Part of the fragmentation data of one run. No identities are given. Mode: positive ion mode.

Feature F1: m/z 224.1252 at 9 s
51.0223 100
51.9410 8
52.0259 18
65.0361 30
77.0382 20
78.0443 7
89.0391 3
91.0545 36
92.0603 4
125.0327 6

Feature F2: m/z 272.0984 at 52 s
55.0633 100
55.9481 38
76.0458 49
77.0551 64
78.0639 8
117.0752 5
130.0989 64
131.0915 9
132.1020 51
142.0891 13
158.0932 34
168.0408 4
169.1049 40
170.1118 43
206.1091 38

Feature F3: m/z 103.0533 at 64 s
50.0097 100
51.0161 17
52.0195 4
59.9840 2
60.9994 7
74.0051 17

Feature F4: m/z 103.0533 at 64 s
50.0088 100
51.0166 30
52.0181 6
61.0006 10
72.9969 7
74.0050 6

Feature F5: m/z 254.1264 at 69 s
51.0159 10
53.0315 13
63.0129 8
65.0296 6
75.0147 6
77.0296 32
78.0238 7
78.0336 8
84.0695 6
89.0272 18
90.0334 14
101.0248 9
102.0211 13
102.0307 10
103.0416 13
104.0320 6
105.0611 6
115.0406 100
116.0346 27
117.0448 7
118.0227 8
127.0348 9
128.0320 7
129.0295 8
129.0442 9
130.0495 26
140.0330 26
141.0379 6
142.0332 15
142.0550 6
143.0425 8
155.0378 12
158.0599 6
167.0417 6
168.0444 14
181.0508 6

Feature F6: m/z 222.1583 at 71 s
51.0149 3
52.0228 23
53.0312 100
54.0265 27
55.0350 6
57.0507 3
66.0276 7
67.0447 13
68.0393 6
77.0273 26
79.0263 4
81.0497 17
82.0426 6
89.0254 4
90.0374 8
91.0437 11
93.0365 3
94.0532 3
95.0521 13
103.0404 5
105.0338 6
109.0599 5
115.0401 6
120.0517 5
120.0734 4
121.0623 40
122.0678 4
129.0410 10
132.0476 3
133.0551 21
146.0659 4
150.0310 3
154.0488 8
167.0460 12
173.0020 3
179.0336 4

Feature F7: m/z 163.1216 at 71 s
51.0178 60
53.0315 100
54.0148 14
54.0267 11
57.0281 9
62.9998 16
64.0838 7
65.0078 40
65.0296 26
66.0133 60
66.0256 35
67.0222 16
67.0452 10
68.0272 14
77.0031 10
77.0307 28
79.0201 9
81.0353 30
92.0121 5
92.0350 10
93.0183 21
94.0514 17
121.0577 17
131.0437 8
133.0541 4
139.0356 11

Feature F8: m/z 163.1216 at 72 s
51.0167 44
51.9324 5
53.0332 36
54.0268 12
55.9272 4
63.0143 35
65.0044 25
65.0299 33
66.0130 100
66.0374 7
68.0294 25
75.0120 28
76.0078 10
77.0281 46
80.0399 32
87.0137 10
93.0078 20
95.0509 11
104.0111 7
108.0607 3
118.0328 11

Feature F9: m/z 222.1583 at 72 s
52.0125 13
52.0239 10
53.0316 100
54.0347 46
56.0423 43
57.9271 5
65.0317 55
66.0284 44
77.0291 35
78.0315 8
79.0115 5
80.0415 30
81.0315 16
81.9776 19
88.0014 9
88.0210 25
92.0453 9
93.0498 4
95.0453 12
96.0590 15
102.0307 24
107.0440 11
109.0647 27
114.0294 4
115.0427 5
121.0622 63
121.9990 5
122.0677 12
125.0783 10
127.0492 16
131.0435 6
132.0483 14
133.0563 22
140.0269 21
154.0468 3
167.0557 19

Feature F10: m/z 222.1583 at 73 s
51.0177 24
53.0339 100
54.0348 20
55.0106 13
55.0327 10
56.0435 15
56.9706 11
63.0132 15
64.0103 12
66.0269 15
77.0297 35
79.0429 7
80.0406 16
81.0433 9
85.0040 9
90.0309 13
91.0430 19
92.0141 7
92.0385 22
94.0534 7
95.0553 10
96.0565 14
102.0389 6
107.0488 6
115.0419 27
118.0511 32
121.0618 50
122.0707 19
122.0872 10
122.9829 5
126.0346 14
131.0527 31
133.0566 23
139.0387 19
143.0487 4
154.0653 18

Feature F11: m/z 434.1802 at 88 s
81.0432 25
92.0095 7
93.0453 10
106.0362 20
107.0470 37
108.0546 24
117.0551 10
119.0218 7
128.0482 35
144.0620 9
154.0624 16
155.0590 10
164.0407 6
168.0633 7
171.0530 7
179.0583 68
180.0575 12
180.0793 8
181.0722 23
182.0658 6
194.0662 9
206.0688 100
207.0505 21
207.0714 40
208.0844 12
216.0494 8
218.0662 12
232.0765 8
233.0810 32
234.0590 23
234.0820 24
235.0922 20
236.0848 7
261.0759 58
263.0836 11
273.0918 7

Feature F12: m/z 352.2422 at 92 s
55.0480 38
65.0295 44
70.0551 19
77.0285 100
79.0429 70
91.0430 61
99.0302 26
105.0195 83
106.0515 23
108.0732 48
109.9915 21
119.0723 23
121.0626 19
129.0499 69
130.0493 41
131.0515 20
131.0675 19
132.0627 33
140.0326 51
158.0347 29
168.0540 20
172.0395 45
180.0554 53
182.0687 63
187.1205 35
192.0404 38
193.0519 29
195.0669 28
206.0524 25
214.0948 18
230.0713 30
243.0444 37
243.0665 39
295.0794 47
296.0796 18
339.1441 19

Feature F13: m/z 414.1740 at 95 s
55.0123 39
55.0450 19
62.9830 18
69.0584 20
77.0304 64
79.0465 21
84.0321 43
91.0466 24
92.0409 23
93.0617 16
110.0536 32
117.0543 100
128.0460 24
130.0536 30
136.0437 23
143.0603 32
144.0677 43
148.0031 26
151.0670 17
153.0504 59
157.0495 19
164.0894 46
166.0435 27
182.0742 32
213.0204 19
214.0764 16
220.0212 28
220.0770 24
225.0704 22
230.9630 18
239.0835 18
240.1098 18
249.0723 21
283.1038 18
284.0832 17
327.1332 17

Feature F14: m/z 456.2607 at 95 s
80.0496 15
81.0528 13
106.0617 44
107.0571 26
107.0675 19
123.0498 14
130.0641 77
136.0722 16
167.0752 25
179.0713 14
180.0752 13
183.0925 17
191.0705 13
192.0760 49
193.0851 23
194.0913 15
204.0784 100
205.0849 90
206.0850 28
219.0885 21
220.0924 19
221.1014 13
231.0877 29
282.1102 16
293.1007 77
294.1098 38
295.1174 44
296.1243 75
297.1319 34
308.1138 41
309.1220 30
310.1316 68
311.1310 41
324.1418 35
337.1493 27
338.1540 24

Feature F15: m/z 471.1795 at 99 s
69.0673 46
73.0671 100
77.0381 34
81.0435 25
85.0609 41
93.0363 19
95.0450 22
105.0696 42
121.0478 20
121.0707 23
128.0568 63
129.0310 18
132.0378 55
137.1121 95
146.0210 32
149.0913 26
152.0766 25
154.0630 20
161.0814 35
172.0679 49
172.1041 55
179.0809 25
180.0029 20
180.0797 46
193.0925 36
194.0926 26
211.0865 75
211.1029 48
219.0793 24
219.1151 21
224.1180 50
254.0995 61
284.1100 23
286.1308 21
316.1396 33
366.3029 25

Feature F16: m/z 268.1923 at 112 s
51.0154 5
53.0335 9
65.0301 36
66.0379 33
77.0289 44
78.0320 6
79.0498 6
80.0394 16
91.0420 54
92.0351 5
92.0509 4
94.0463 4
101.0257 7
103.0431 4
106.0548 5
107.0480 24
115.0391 12
116.0409 7
117.0430 5
118.0509 62
119.0528 29
127.0399 5
128.0395 10
129.0491 7
139.0353 5
140.0384 11
141.0511 5
154.0467 11
166.0457 14
167.0518 100
168.0597 66
169.0655 9
181.0567 9
182.0685 7
183.0682 7
212.0923 4

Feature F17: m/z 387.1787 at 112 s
53.0325 2
65.0296 3
77.0293 57
79.0444 46
80.0491 2
91.0418 13
103.0413 28
105.0577 100
106.0605 10
129.0519 3

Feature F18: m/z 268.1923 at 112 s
51.0177 19
52.0108 5
63.0157 7
65.0293 14
66.0396 26
67.0400 6
77.0294 37
78.0385 6
80.0397 27
91.0308 9
91.0451 22
92.0432 20
103.0412 10
104.0369 6
106.0507 9
107.0451 23
115.0379 9
117.0416 24
118.0515 64
119.0578 14
128.0501 20
129.0529 7
130.0486 8
140.0316 5
141.0544 10
143.0548 10
144.0609 6
156.0639 7
166.0435 6
166.0540 7
167.0546 100
168.0590 55
169.0607 6
182.0743 8
183.0654 18
184.0690 7

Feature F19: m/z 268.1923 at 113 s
50.0084 14
52.0218 12
64.0218 8
65.0300 45
66.0378 17
77.0289 44
78.0337 10
79.0421 9
80.0387 34
81.0443 28
91.0412 73
92.0437 25
93.0425 16
93.0542 12
104.0349 10
107.0508 10
115.0396 9
117.0405 19
118.0504 84
126.0297 9
127.0349 8
128.0444 21
129.0534 15
139.0327 23
140.0315 18
140.0420 17
141.0536 11
154.0442 16
155.0448 10
166.0450 34
167.0536 100
168.0580 95
169.0627 36
181.0521 14
182.0741 15
183.0737 13

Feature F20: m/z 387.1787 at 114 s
51.0169 5
65.0329 4
66.0320 2
77.0294 30
78.0368 3
79.0451 41
91.0450 5
103.0430 17
105.0588 100
106.0617 6

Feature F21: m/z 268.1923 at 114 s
51.0179 24
52.0116 11
65.0301 19
66.0390 44
77.0308 98
78.0302 10
79.0432 30
80.0407 100
81.0418 14
91.0435 22
92.0534 10
93.0469 23
103.0448 13
104.0413 14
105.0274 19
107.0523 33
115.0401 15
116.0421 11
117.0427 45
118.0527 56
119.0544 26
127.0418 13
128.0482 25
129.0401 23
129.0604 18
152.0334 11
154.0471 24
155.0666 9
156.0589 10
166.0440 14
167.0541 84
168.0609 76
169.0671 16
181.0619 10
182.0783 23
183.0811 33

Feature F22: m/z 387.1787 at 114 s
51.0159 2
54.0369 2
55.0483 4
77.0296 46
78.0339 2
79.0447 52
80.0483 3
91.0434 6
93.0570 2
103.0412 21
104.0410 2
105.0577 100
106.0611 11
157.0660 2

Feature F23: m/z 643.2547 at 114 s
69.0243 95
109.1198 4
135.0607 42
139.0635 18
159.0614 20
170.0573 14
195.0414 100
196.0399 75
197.1872 2
213.0454 18
249.0766 16
281.0620 42
287.1205 25
330.1212 20
331.0564 9

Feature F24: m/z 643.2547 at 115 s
95.0778 38
109.0133 61
149.0804 14
158.0400 30
188.0228 21
188.0435 11
195.0405 100
213.0367 8
247.1527 5
249.0739 24
277.0583 24
281.0651 70
281.0817 63
282.0879 14
300.0774 14
437.1411 15

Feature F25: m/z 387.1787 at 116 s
51.0167 2
65.0308 2
77.0296 42
78.0324 3
79.0451 38
91.0437 13
93.0580 3
103.0414 21
104.0469 2
105.0576 100
106.0597 4

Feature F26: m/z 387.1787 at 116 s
51.0166 3
53.0322 5
65.0301 2
77.0297 39
78.0324 3
79.0451 31
91.0439 4
93.0597 3
103.0413 20
105.0580 100
106.0609 8

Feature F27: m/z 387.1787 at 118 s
51.0168 5
77.0300 45
78.0313 8
79.0454 52
88.0077 2
91.0434 6
93.0569 2
103.0432 22
104.0454 3
105.0584 100
106.0621 11

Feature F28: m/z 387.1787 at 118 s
65.0312 6
72.9914 2
77.0299 54
78.0341 6
79.0454 55
91.0407 7
103.0427 24
104.0467 4
105.0588 100
106.0618 14
119.0340 2

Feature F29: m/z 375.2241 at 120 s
53.0331 9
55.0491 31
57.0271 40
58.0275 20
69.0577 5
77.0272 22
79.0447 41
81.0618 28
82.0623 7
93.0596 6
95.0689 6
97.0577 3
105.0596 8
107.0401 9
109.0532 64
110.0899 4
121.0488 17
122.0225 9
122.0585 100
122.9484 4
123.0606 15
134.0867 5
135.0662 43
145.0873 8
151.0947 73
152.1064 22
165.1047 3
183.0666 2

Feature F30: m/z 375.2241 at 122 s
53.0327 10
55.0481 100
57.0630 69
67.0472 22
69.0633 67
77.0277 21
79.0463 53
81.0609 74
83.0394 11
91.0439 46
93.0587 80
94.0672 18
105.0590 26
108.0349 24
109.0519 63
109.0870 21
119.0728 21
122.0606 30
123.0646 20
130.0632 22
133.0867 5
135.0647 98
136.0702 16
137.0778 31
149.0753 34
150.0826 7
151.0896 9
151.1009 16
152.1086 11
154.0435 20
211.1115 20
277.1653 2

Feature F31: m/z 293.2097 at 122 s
55.0125 58
55.0482 100
56.0515 7
59.0423 9
65.0303 27
66.0369 8
67.0472 23
68.0491 11
69.0264 18
70.0642 14
77.0309 45
78.0319 9
79.0465 87
80.0515 8
81.0616 9
91.0434 94
92.0535 12
93.0589 16
95.0386 11
103.0426 6
105.0622 18
107.0377 14
107.0737 21
108.0787 14
109.0522 8
113.0248 8
115.0406 4
120.0409 3
122.0606 7
135.0665 45
136.0714 13
148.0730 5
150.0884 12
204.0562 2
285.0958 11

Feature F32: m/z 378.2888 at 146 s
52.0152 4
55.0527 33
56.0543 7
57.0739 5
65.0372 8
66.0458 5
67.0540 2
80.0478 7
81.0551 5
83.0860 3
84.0846 3
92.0475 18
93.0560 30
94.0576 3
107.0593 20
108.0654 9
115.0549 3
117.0435 4
118.0519 2
119.0583 16
135.0746 4
143.0690 3
166.0612 8
167.0714 100
168.0793 43
169.0856 8
183.0862 15
184.0973 77
185.1047 4
195.0891 17
196.0892 8
200.0651 2
212.1139 3
217.0526 3
220.1059 3
329.1680 3

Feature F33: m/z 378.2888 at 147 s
55.0538 19
65.0370 11
80.0482 10
81.0577 8
82.0591 3
92.0491 10
93.0558 33
94.0587 2
104.0463 7
106.0499 3
107.0599 34
108.0644 11
117.0433 9
118.0431 3
118.0568 5
119.0615 11
120.0653 4
128.0478 5
130.0593 3
144.0779 4
154.0594 4
166.0598 12
167.0721 100
168.0785 55
169.0859 5
170.0739 4
183.0895 8
184.0965 38
185.0998 7
194.0934 4
195.0902 14
196.0913 5
210.1058 3
211.0997 3
212.1120 4
221.1108 4

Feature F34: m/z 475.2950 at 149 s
55.0623 2
57.0795 100
58.0847 5
63.0340 3
77.0510 45
78.0538 6
91.0682 26
95.0663 6
105.0864 8
106.0913 4
117.0901 3
118.0973 2
132.1124 3
147.1417 5
151.0841 2
152.0864 7
153.0941 17
175.0447 8
215.0587 5
216.0616 3
233.0730 3
251.0899 17
252.0897 3

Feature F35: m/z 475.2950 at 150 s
57.0791 100
58.0816 5
71.0689 3
77.0520 29
78.0542 6
91.0689 11
95.0631 6
105.0882 6
116.0814 3
119.1022 3
132.1121 3
147.1414 3
151.0765 3
152.0857 3
153.0964 13
154.0948 3
175.0429 9
215.0596 13
233.0747 3
251.0858 14

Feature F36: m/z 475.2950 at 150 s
55.0625 8
57.0805 100
65.0470 2
69.0835 3
77.0523 47
78.0554 2
79.0696 5
91.0704 20
95.0676 3
96.0670 3
105.0862 10
115.0892 3
117.0908 2
119.1055 5
124.0586 3
131.1104 2
135.1079 2
147.1416 6
148.1421 3
152.0903 10
153.0963 17
157.0262 4
167.0984 2
168.0947 3
175.0466 8
182.0850 3
217.0835 3
233.0747 5
251.0904 11
252.1031 3

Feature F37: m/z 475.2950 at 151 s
55.0647 3
57.0805 100
58.0823 19
69.0807 3
71.0754 2
77.0524 33
78.0566 6
79.0675 5
88.0336 4
91.0713 22
92.0715 7
95.0635 17
110.0817 3
119.1068 3
125.0880 3
129.0926 3
130.0856 3
132.1141 3
147.1423 9
149.0817 4
152.0887 20
153.0949 21
154.0972 12
157.0313 6
169.0867 3
170.0822 5
175.0491 15
176.0525 4
182.0890 4
215.0658 5
233.0878 3
251.0903 21
252.0981 6
261.1620 4
413.1429 3
430.2834 2

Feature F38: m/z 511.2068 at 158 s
55.0481 5
57.0643 98
58.0560 38
70.0560 100
72.0782 8
73.0194 82
77.0282 34
89.0520 20
95.0724 46
97.0517 41
120.0253 36
121.0348 36
132.0353 22
134.0870 25
164.0733 24
221.0880 9
299.1238 7
449.1737 15

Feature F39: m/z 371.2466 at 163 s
157.0875 20
158.0958 7
168.0774 2
182.0943 9
184.1095 16
185.1148 2
198.1267 5
325.1641 6
326.1714 4
337.1658 3
339.1837 100
340.1878 30
341.1886 3

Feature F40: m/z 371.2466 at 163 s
157.0886 11
158.0938 4
181.0845 2
182.0949 8
184.1093 11
325.1677 7
326.1691 2
339.1837 100
340.1891 20
341.1929 5

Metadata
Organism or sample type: Antarctic bacteria
Mass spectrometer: Agilent QTOF
Study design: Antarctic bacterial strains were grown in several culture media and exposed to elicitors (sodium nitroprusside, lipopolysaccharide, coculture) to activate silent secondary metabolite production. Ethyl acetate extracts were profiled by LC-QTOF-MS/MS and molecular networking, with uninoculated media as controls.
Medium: M1
Dataset: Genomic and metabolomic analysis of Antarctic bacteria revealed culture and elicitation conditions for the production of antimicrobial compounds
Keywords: Metabolome, Antarctic, Bacteria
